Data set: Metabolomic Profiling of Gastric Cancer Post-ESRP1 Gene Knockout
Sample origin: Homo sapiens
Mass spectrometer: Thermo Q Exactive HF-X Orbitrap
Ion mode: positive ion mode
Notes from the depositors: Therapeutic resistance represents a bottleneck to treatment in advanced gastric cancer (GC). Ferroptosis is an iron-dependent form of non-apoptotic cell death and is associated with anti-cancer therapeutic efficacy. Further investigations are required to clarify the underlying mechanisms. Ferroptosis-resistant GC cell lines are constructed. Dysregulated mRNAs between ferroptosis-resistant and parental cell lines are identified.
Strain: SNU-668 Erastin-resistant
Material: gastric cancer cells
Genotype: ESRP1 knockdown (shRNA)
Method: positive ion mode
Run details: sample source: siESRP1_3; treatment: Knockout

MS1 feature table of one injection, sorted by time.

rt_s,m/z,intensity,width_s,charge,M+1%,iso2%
456,200.082,2.8e6,3,-,-,-
456,202.111,2.7e6,7,-,-,-
456,172.934,2.6e6,6,-,-,-
457,71.030,9.3e6,8,-,-,-
457,204.126,8.5e6,8,-,-,-
457,348.238,8.1e6,12,-,-,-
457,101.045,7.9e6,9,-,-,-
457,160.551,7.9e6,5,-,-,-
457,139.028,7.8e6,5,-,-,-
457,415.922,7.5e6,4,-,-,-
457,232.991,7.4e6,6,-,-,-
457,202.659,6.6e6,10,-,-,-
457,166.064,6.4e6,8,-,-,-
457,405.894,6.3e6,5,-,-,-
457,113.076,6.2e6,8,-,-,-
457,179.113,5.7e6,8,-,-,-
457,176.089,4.9e6,7,-,-,-
457,92.043,4.5e6,5,-,-,-
457,149.048,4.4e6,6,-,-,-
457,424.925,4.1e6,5,-,-,-
457,115.012,4.1e6,13,-,-,-
457,234.988,3.6e6,7,-,-,-
457,387.997,3.5e6,3,-,-,-
457,320.067,3.5e6,4,-,-,-
457,404.897,3.5e6,5,-,-,-
457,156.038,3.4e6,6,-,-,-
457,403.896,3.3e6,6,-,-,-
457,73.028,3.2e6,7,-,-,-
457,177.097,3.1e6,7,-,-,-
457,377.969,3.0e6,3,-,-,-
457,181.107,2.9e6,5,-,-,-
457,174.931,2.1e6,3,-,-,-
457,299.945,1.1e7,6,-,-,-
457,245.017,9.2e6,4,-,-,-
457,207.107,7.9e6,6,-,-,-
457,187.081,7.8e6,8,-,-,-
457,221.159,7.5e6,9,-,-,-
457,249.154,6.6e6,8,-,-,-
457,215.957,6.1e6,4,-,-,-
457,318.976,6.1e6,4,-,-,-
457,140.526,6.0e6,6,-,-,-
457,149.043,5.2e6,5,-,-,-
457,434.954,5.1e6,2,-,-,-
457,282.005,4.6e6,12,-,-,-
457,435.235,4.0e6,4,-,-,-
457,200.062,3.7e6,6,-,-,-
457,112.566,3.7e6,7,-,-,-
457,319.977,3.5e6,4,-,-,-
457,165.051,3.4e6,11,-,-,-
457,362.000,3.4e6,5,-,-,-
457,307.072,3.1e6,6,-,-,-
457,275.082,2.9e6,5,-,-,-
457,389.995,2.9e6,3,-,-,-
457,477.303,2.7e6,5,-,-,-
457,198.061,2.6e6,4,-,-,-
457,361.004,2.5e6,3,-,-,-
457,222.509,2.1e6,4,-,-,-
458,244.020,1.0e7,3,-,-,-
458,141.056,1.0e7,6,-,-,-
458,181.082,1.0e7,9,-,-,-
458,256.051,9.0e6,6,-,-,-
458,218.983,8.0e6,6,-,-,-
458,425.952,7.5e6,3,1,36,-
458,442.985,7.4e6,3,1,47,-
458,114.558,7.0e6,5,-,-,-
458,203.129,6.9e6,8,-,-,-
458,269.010,6.9e6,3,-,-,-
458,228.056,6.4e6,4,-,-,-
458,209.026,5.7e6,3,-,-,-
458,311.971,5.7e6,4,-,-,-
458,432.956,5.7e6,4,-,-,-
458,157.071,5.6e6,6,-,-,-
458,89.545,4.3e6,6,-,-,-
458,357.000,4.0e6,3,-,-,-
458,398.026,3.3e6,4,-,-,-
458,395.959,3.2e6,3,-,-,-
458,145.072,3.2e6,3,-,-,-
458,417.920,2.2e6,4,-,-,-
458,370.031,2.2e6,3,-,-,-
458,327.940,2.0e6,6,-,-,-
458,116.032,1.5e6,5,-,-,-
458,102.553,1.2e7,7,-,-,-
458,91.045,1.2e7,6,-,-,-
458,423.954,1.0e7,3,-,-,-
458,92.053,1.0e7,8,-,-,-
458,184.098,9.7e6,11,-,-,-
458,329.005,8.9e6,4,-,-,-
458,424.955,8.8e6,3,-,-,-
458,413.925,8.4e6,5,-,-,-
458,288.041,8.3e6,4,-,-,-
458,237.020,7.2e6,6,-,-,-
458,200.973,7.2e6,6,-,-,-
458,225.144,6.3e6,9,-,-,-
458,310.975,6.3e6,3,-,-,-
458,119.055,6.2e6,12,-,-,-
458,219.144,5.7e6,6,-,-,-
458,182.102,5.7e6,6,-,-,-
458,300.946,5.6e6,4,-,-,-
458,158.066,5.3e6,8,-,-,-
458,240.953,4.7e6,3,-,-,-
